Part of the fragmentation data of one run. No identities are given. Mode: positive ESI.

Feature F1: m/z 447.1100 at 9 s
strong (>30%): 431.066
medium (5-30%): 429.177 430.066 174.866 362.871
weak (<5%): 428.347 343.027 289.072

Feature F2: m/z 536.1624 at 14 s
strong (>30%): 299.060 281.049 149.044 344.974
medium (5-30%): 167.054 359.026 415.034 221.083 341.016 223.062 239.093 225.042
weak (<5%): 326.963

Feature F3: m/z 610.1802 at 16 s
strong (>30%): 355.067 285.007
medium (5-30%): 221.083 299.059 149.044 239.093 281.049 400.982 415.033 418.992
weak (<5%): 91.057 344.974

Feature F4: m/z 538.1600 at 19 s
strong (>30%): 301.056 299.059 149.044 283.046 417.031 281.049 300.059 346.970
medium (5-30%): 521.915 282.048 522.912 361.023 167.054 151.040

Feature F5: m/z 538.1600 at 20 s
strong (>30%): 521.123 505.063
medium (5-30%): 520.347 282.997 281.007 519.365 521.817

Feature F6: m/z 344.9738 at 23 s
strong (>30%): 327.131
medium (5-30%): 326.189 329.043 328.080 309.132 213.031 301.130 233.070
weak (<5%): 199.094 283.066 285.115 310.236 231.066

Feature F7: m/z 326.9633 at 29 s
strong (>30%): 309.154 308.167 251.044
medium (5-30%): 133.011 310.079 177.047 283.103 280.174 269.163 281.161 267.144 291.181 221.007 239.134

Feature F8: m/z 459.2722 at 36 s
strong (>30%): 459.271
medium (5-30%): 133.085 403.200 339.290 441.131 236.212 254.007 253.840 324.101 103.987 105.884
weak (<5%): 342.097 342.108 225.135

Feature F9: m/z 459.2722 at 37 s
strong (>30%): 441.180 442.154 450.916
medium (5-30%): 415.207 450.139 403.186 423.366 399.195 397.258 448.249 431.338 413.320 414.439 361.190

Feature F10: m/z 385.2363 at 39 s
strong (>30%): 367.168
medium (5-30%): 368.087 357.284 247.136 325.175 227.144 349.255 366.419 341.116 285.204 255.125 282.151 327.095 273.077

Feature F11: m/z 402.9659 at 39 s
strong (>30%): 283.261 386.929
medium (5-30%): 345.975 284.269 107.084 165.200 234.066 195.987 134.992 264.103 123.044 125.872 309.867

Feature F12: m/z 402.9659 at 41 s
strong (>30%): 385.171
medium (5-30%): 386.075 384.317 283.206 359.199 387.915 393.920 367.139 394.728 366.234 343.208 387.006 331.210 357.272

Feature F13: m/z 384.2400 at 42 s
strong (>30%): 366.161 367.116
medium (5-30%): 374.993 324.186 365.308 375.927 349.195 356.184 262.918 321.159 340.081 340.947 310.305 342.174

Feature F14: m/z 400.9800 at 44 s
strong (>30%): 383.188
medium (5-30%): 384.120 300.138 301.165 382.253 357.145 227.153 365.284 385.902 341.138 373.191 299.156 355.248 354.326

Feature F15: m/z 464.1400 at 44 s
strong (>30%): 404.938
medium (5-30%): 123.054 197.021 117.003 178.199 252.116 150.940 221.127 172.884

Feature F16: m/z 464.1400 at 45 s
strong (>30%): 446.231 447.139
medium (5-30%): 420.219 454.997 404.137 429.242 452.971 402.161 455.810 436.272 448.274
weak (<5%): 196.965 428.248 299.118

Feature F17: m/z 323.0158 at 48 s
strong (>30%): 323.016
medium (5-30%): 304.022
weak (<5%): 305.025 295.021 251.032 98.984 175.000 305.246 269.976 135.115 305.133

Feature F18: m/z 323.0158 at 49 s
strong (>30%): 305.157 304.307
medium (5-30%): 211.038 287.179 306.025 277.134 295.214 267.224 263.298 223.252 288.073 279.149 259.127 239.096

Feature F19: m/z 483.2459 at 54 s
strong (>30%): 465.065 415.201 466.149
medium (5-30%): 474.445 227.091 447.046 448.208 423.406 439.326 213.028 385.183 125.059 455.249 397.234

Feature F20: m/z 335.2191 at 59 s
strong (>30%): 335.217 149.022
medium (5-30%): 123.115 182.931
weak (<5%): 264.986

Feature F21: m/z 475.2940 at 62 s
strong (>30%): 419.199
medium (5-30%): 416.262 457.214 458.197 363.134 415.144

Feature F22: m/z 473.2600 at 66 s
strong (>30%): 455.217 456.244
medium (5-30%): 413.228 417.181 431.122 429.283 464.165 416.119 450.146 426.982 411.323 415.046 465.019 375.246

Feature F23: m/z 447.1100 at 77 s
strong (>30%): 431.073 429.050
medium (5-30%): 430.178 437.933 416.278
weak (<5%): 403.201 438.842

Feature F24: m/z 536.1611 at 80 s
strong (>30%): 299.059 281.049 149.044 415.033
medium (5-30%): 344.973 359.026 167.054 221.083 520.914 223.062 341.015 239.093

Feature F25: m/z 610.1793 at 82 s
strong (>30%): 285.008 355.067 221.082 299.060 149.044
medium (5-30%): 281.049 239.093 400.982 418.992 91.057 344.972 167.054 266.997
weak (<5%): 268.978

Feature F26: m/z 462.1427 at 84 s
strong (>30%): 445.080 444.075
medium (5-30%): 452.686 418.168

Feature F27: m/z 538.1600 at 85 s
strong (>30%): 301.056 299.059 149.044 417.031 283.046 281.049 521.913 300.059 522.912
medium (5-30%): 282.049 346.971 460.946 151.040 167.054

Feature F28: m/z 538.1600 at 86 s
strong (>30%): 521.138 505.053
medium (5-30%): 520.213 282.981 281.064
weak (<5%): 519.349 433.308 281.983

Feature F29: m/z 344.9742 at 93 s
strong (>30%): 327.113
medium (5-30%): 326.244 329.053 328.261 315.066 233.108
weak (<5%): 299.134 288.270

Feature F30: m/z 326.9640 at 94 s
strong (>30%): 326.961 98.984
medium (5-30%): 174.991
weak (<5%): 233.035 308.059 285.008 153.069

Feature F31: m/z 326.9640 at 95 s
strong (>30%): 250.938
medium (5-30%): 309.115 133.063 174.920
weak (<5%): 253.194 308.227

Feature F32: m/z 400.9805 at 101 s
strong (>30%): 383.206
medium (5-30%): 300.185 299.205 385.910 384.037 382.231 391.754 301.184 365.386 283.249 327.136 201.097 392.733 379.008

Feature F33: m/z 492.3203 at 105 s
strong (>30%): 475.296 474.245 483.505
medium (5-30%): 456.215 448.315 470.296 436.321 439.429 431.763 457.239 430.192 366.784 432.494 423.292

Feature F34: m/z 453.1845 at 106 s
strong (>30%): 453.184
medium (5-30%): 210.183 102.127 435.327
weak (<5%): 227.210 280.951 390.071 346.131 123.855 256.875 158.966 167.211 367.153 146.082

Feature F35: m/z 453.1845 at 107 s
strong (>30%): 435.205 436.119
medium (5-30%): 444.724 434.245 411.206 409.273 374.765 444.045 393.177 383.257 397.228 341.280 355.295 392.449

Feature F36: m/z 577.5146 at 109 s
strong (>30%): 561.028 560.031 568.663 559.164 569.406 533.298
medium (5-30%): 265.247 517.217 479.407 341.380 239.222 549.055 321.173 543.166

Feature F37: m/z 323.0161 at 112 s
strong (>30%): 323.015
medium (5-30%): 304.022
weak (<5%): 305.025 295.022 251.031 98.983 175.001 144.854

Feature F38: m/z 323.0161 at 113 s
strong (>30%): 305.162
medium (5-30%): 306.141 304.312 210.951 209.051 288.163 295.182 261.208 177.187 247.208
weak (<5%): 164.162 207.249

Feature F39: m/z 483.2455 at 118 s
strong (>30%): 465.119 415.204
medium (5-30%): 466.087 447.194 474.037 227.089 199.087 474.979 439.160
weak (<5%): 217.139 461.062 423.229 428.923 396.297

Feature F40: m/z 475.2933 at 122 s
strong (>30%): 419.181
medium (5-30%): 416.251 457.159 363.134 458.148
weak (<5%): 466.718

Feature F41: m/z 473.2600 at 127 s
strong (>30%): 455.228 456.138 431.149 413.038
medium (5-30%): 429.259 464.547 417.263 437.272 442.706 375.229 459.863 341.206 465.699 450.850

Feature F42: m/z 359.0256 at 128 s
strong (>30%): 341.147 238.003
medium (5-30%): 342.120 224.152 326.969 323.082 340.347 315.230 349.845 313.363 251.159
weak (<5%): 336.980 231.090 287.088

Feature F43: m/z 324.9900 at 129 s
strong (>30%): 165.086 269.128 297.007 313.004 208.800

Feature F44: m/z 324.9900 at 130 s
strong (>30%): 307.142
medium (5-30%): 308.134 269.087 290.203 255.020 279.178 306.183 297.092 289.174 281.139 265.203 213.080 267.093 211.088

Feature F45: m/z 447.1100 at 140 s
strong (>30%): 431.060
medium (5-30%): 429.161 430.116
weak (<5%): 403.148

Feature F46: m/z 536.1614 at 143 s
strong (>30%): 299.059 281.049 149.044 415.033
medium (5-30%): 344.974 359.026 167.054 221.083 223.062 341.015 520.915 239.093

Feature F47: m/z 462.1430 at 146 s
strong (>30%): 445.111 444.187
medium (5-30%): 453.324 440.480
weak (<5%): 418.202

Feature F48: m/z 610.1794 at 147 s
strong (>30%): 355.067 285.007
medium (5-30%): 221.082 299.059 149.044 239.093 281.049 400.981 415.034 418.993
weak (<5%): 344.973

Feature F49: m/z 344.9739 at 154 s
strong (>30%): 327.111
medium (5-30%): 328.963 326.194 233.110 328.201
weak (<5%): 243.238

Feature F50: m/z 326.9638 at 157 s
strong (>30%): 326.961 98.984
medium (5-30%): 174.991
weak (<5%): 233.035 153.070 285.009

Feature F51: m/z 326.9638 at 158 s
strong (>30%): 250.962
medium (5-30%): 309.180 174.913
weak (<5%): 177.113 308.186 133.050

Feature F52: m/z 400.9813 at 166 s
strong (>30%): 383.270 400.981 300.167 386.007
medium (5-30%): 392.397 299.130 357.123 341.026 384.148 379.169 301.219 382.417 365.276 355.245

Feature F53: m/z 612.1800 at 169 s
strong (>30%): 357.065 355.067 182.083 356.068 221.082 285.008
medium (5-30%): 287.005 149.044 239.093 301.057 299.061 223.078 402.978 595.110

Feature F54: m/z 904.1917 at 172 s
strong (>30%): 886.470 891.293 803.742 838.280 887.570 885.760
medium (5-30%): 867.502 860.677 719.500 809.666 772.313 643.568 644.801 817.547

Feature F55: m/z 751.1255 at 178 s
strong (>30%): 716.207 734.198 733.414 732.410
medium (5-30%): 653.550 742.381 707.242 664.305 708.391 691.345 467.311 495.294 699.251 558.376

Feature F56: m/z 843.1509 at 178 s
strong (>30%): 412.042 411.058
medium (5-30%): 808.113

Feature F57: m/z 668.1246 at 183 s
strong (>30%): 650.228 483.442 651.128 649.570 659.328
medium (5-30%): 622.269 623.454 469.482 608.239 430.085 582.664 570.411 624.246 662.145

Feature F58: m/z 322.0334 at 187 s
strong (>30%): 305.041 286.953 304.179
medium (5-30%): 313.307 278.143 307.139 294.291
weak (<5%): 280.017

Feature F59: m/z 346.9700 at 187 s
strong (>30%): 108.044
medium (5-30%): 329.050 269.975 311.042 254.043
weak (<5%): 239.078 346.971

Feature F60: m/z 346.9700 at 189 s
strong (>30%): 329.156
medium (5-30%): 108.074 328.252 331.088 238.915 330.161 287.119 277.197
weak (<5%): 291.180 319.034 195.139

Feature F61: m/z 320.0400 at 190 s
strong (>30%): 302.976 302.243
medium (5-30%): 285.041 301.263 257.214 292.111
weak (<5%): 298.250

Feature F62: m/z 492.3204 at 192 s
strong (>30%): 475.243 474.146
medium (5-30%): 483.888 483.145 461.261 449.238 432.313 436.291 406.940 448.226 439.346 480.053
weak (<5%): 470.933 465.190

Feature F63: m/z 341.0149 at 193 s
strong (>30%): 323.159
medium (5-30%): 324.982 285.186 326.016 324.159 267.234 305.208 322.345 297.106 265.245 332.399 97.120 280.267 313.227

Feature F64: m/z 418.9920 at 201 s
strong (>30%): 363.144 401.091 275.204
medium (5-30%): 402.195 400.209 402.939 127.029 265.208 293.261 410.838 409.877 149.016 359.200 375.325

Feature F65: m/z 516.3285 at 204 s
strong (>30%): 498.233 499.308 481.112 472.406
medium (5-30%): 507.576 430.849 470.504 491.453 482.130 506.742 415.239 508.440 473.345 379.953

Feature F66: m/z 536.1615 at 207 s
strong (>30%): 299.060 281.049 149.044 415.033
medium (5-30%): 344.973 359.026 167.054 221.083 223.062 341.015 520.914 239.093
weak (<5%): 326.963

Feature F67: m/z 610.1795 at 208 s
strong (>30%): 285.007 355.067 221.082 299.059 149.044
medium (5-30%): 281.049 239.093 400.981 344.974 418.992 91.057 167.054 268.976 266.996

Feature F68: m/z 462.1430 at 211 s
strong (>30%): 445.095
medium (5-30%): 444.196 453.079
weak (<5%): 418.218 425.727

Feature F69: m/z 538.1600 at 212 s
strong (>30%): 301.057 299.059 149.044 283.046 417.031 281.049 300.060 346.971 521.914
medium (5-30%): 282.049 522.913 460.947 167.054 151.040

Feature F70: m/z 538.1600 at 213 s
strong (>30%): 521.128 505.053
medium (5-30%): 520.074 282.999 280.989
weak (<5%): 282.010

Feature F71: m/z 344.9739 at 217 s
strong (>30%): 327.101
medium (5-30%): 328.938 326.095 328.051
weak (<5%): 315.051

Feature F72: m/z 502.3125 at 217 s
strong (>30%): 121.028 485.128 409.415 244.310 313.763 239.871 484.709

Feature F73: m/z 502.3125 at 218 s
strong (>30%): 485.326 484.153 361.300
medium (5-30%): 415.186 416.929 466.211 493.116 281.108 467.314 444.213 491.116 459.316 495.559 417.882

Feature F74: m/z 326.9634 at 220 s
strong (>30%): 250.954
medium (5-30%): 309.145 174.929 308.213

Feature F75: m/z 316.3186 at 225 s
strong (>30%): 298.045 299.075 316.316
medium (5-30%): 214.023 281.122 242.265 300.142 213.147 288.251 256.209 308.249 198.176 203.135 149.025

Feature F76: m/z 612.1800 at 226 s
strong (>30%): 357.065 355.067 356.068 221.083 285.008
medium (5-30%): 287.004 149.044 299.060 239.093 286.008 301.057 281.049 402.979 223.080

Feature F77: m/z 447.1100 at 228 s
strong (>30%): 361.023 128.952 343.013
medium (5-30%): 149.044 359.027 360.026 151.041 156.947 326.980 341.015 91.057 342.012 167.054 174.936

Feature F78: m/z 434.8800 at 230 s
strong (>30%): 322.892 320.862 324.974
medium (5-30%): 417.202 416.282 210.958 425.902 281.206 349.884 418.131 391.167
weak (<5%): 345.198 405.207 298.914

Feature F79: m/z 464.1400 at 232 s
strong (>30%): 447.074 446.126
medium (5-30%): 415.760 406.888 378.699 435.502 452.243 340.843 416.698 388.227 459.760
weak (<5%): 379.974 324.288 405.921

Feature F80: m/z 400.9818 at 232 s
strong (>30%): 400.982
medium (5-30%): 163.072 341.130 179.066
weak (<5%): 128.952 151.072 371.142 384.949 182.796 119.085 299.867 175.926 112.992 337.689

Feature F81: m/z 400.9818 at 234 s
strong (>30%): 371.085 383.264 341.102
medium (5-30%): 300.124 384.133 301.142 386.046 373.128 255.147 299.113 357.220 319.262
weak (<5%): 365.200 380.828

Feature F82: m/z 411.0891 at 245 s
strong (>30%): 393.093 274.908 369.120
medium (5-30%): 394.182 402.152 375.349 351.068 383.110 353.225 133.086 363.118 355.211 261.034 297.211

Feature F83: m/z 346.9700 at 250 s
strong (>30%): 108.044
medium (5-30%): 329.049 269.977 311.039 151.071 109.047 254.043 239.080 139.071 271.954
weak (<5%): 262.075

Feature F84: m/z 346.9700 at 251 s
strong (>30%): 329.088
medium (5-30%): 108.051 331.013 303.163 328.153 330.144 311.088 317.181 301.224
weak (<5%): 273.169 227.250

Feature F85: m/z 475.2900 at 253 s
strong (>30%): 419.221
medium (5-30%): 457.217 458.216 363.174 445.052 415.279 416.294
weak (<5%): 466.792

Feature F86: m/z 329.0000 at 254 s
strong (>30%): 252.941 250.935 311.170
medium (5-30%): 174.989 312.195 176.942 310.163
weak (<5%): 150.976

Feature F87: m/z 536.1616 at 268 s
strong (>30%): 299.060 281.049 149.044 415.033
medium (5-30%): 344.974 359.026 167.054 221.083 223.062 341.015 239.093

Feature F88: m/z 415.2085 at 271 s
strong (>30%): 119.023
medium (5-30%): 295.084 397.185 277.060 127.046 133.050
weak (<5%): 398.139 279.054

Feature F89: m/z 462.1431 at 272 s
strong (>30%): 445.109
medium (5-30%): 444.173 453.139
weak (<5%): 418.305

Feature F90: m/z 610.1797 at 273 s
strong (>30%): 355.067 285.007
medium (5-30%): 221.083 299.059 149.044 239.093 281.049 400.982 418.991 415.032 344.973

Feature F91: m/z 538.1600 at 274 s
strong (>30%): 301.057 299.059 149.044 283.046 417.032 281.049 300.060 346.972
medium (5-30%): 521.915 282.049 151.040 522.913 221.082 361.023

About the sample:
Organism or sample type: Homo sapiens
Acquired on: LTQ Orbitrap Velos
Preparation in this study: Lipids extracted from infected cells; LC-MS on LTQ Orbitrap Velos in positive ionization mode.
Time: 0 h post-infection
Strain: 2B4
Dose: MOI 5
Material: cells
Treatment: icSARS-CoV delta ORF6 mutant infection
Method: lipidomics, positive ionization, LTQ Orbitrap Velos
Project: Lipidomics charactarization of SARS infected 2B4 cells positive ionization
